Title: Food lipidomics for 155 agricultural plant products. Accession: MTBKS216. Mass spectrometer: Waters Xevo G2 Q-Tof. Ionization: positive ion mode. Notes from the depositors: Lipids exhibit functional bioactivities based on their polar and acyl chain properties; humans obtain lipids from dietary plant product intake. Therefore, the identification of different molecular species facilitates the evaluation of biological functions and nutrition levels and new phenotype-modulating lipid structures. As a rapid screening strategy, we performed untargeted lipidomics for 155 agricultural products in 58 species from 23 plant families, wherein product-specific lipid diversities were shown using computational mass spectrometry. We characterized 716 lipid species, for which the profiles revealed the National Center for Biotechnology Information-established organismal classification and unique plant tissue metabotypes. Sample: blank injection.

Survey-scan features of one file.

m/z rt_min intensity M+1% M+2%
922.885 10.46 1.3e2 - -
392.297 10.46 4.8e2 - -
171.154 10.46 3.4e2 - -
413.264 10.47 2.2e2 - -
129.106 10.47 4.1e2 - -
199.167 10.47 2.9e2 - -
198.162 10.47 2.6e2 - -
251.127 10.47 2.4e2 - -
188.201 10.48 2.3e2 - -
279.159 10.48 4.7e2 - -
142.941 10.48 1.2e2 - -
228.201 10.49 2.5e2 - -
169.090 10.49 2.1e2 - -
111.093 10.49 1.3e2 - -
239.167 10.49 1.3e2 - -
158.156 10.49 2.4e2 - -
129.066 10.49 1.3e2 - -
171.147 10.50 5.4e2 - -
207.161 10.50 5.0e2 - -
327.082 10.50 1.6e2 - -
151.123 10.50 3.6e2 - -
261.147 10.50 1.6e2 - -
241.218 10.50 1.2e2 - -
171.120 10.51 2.5e2 - -
199.172 10.51 2.2e2 - -
187.122 10.51 2.1e2 - -
191.072 10.51 1.7e2 - -
157.135 10.51 1.7e2 - -
279.154 10.52 3.3e2 - -
392.279 10.52 2.7e2 - -
130.048 10.52 2.9e2 - -
141.092 10.52 1.5e2 - -
338.343 10.52 2.9e2 - -
195.123 10.52 2.1e2 - -
199.163 10.53 2.9e2 - -
129.106 10.53 2.5e2 - -
228.199 10.54 2.0e2 - -
871.606 10.54 1.5e2 - -
199.169 10.54 4.1e2 - -
936.903 10.54 1.9e2 - -
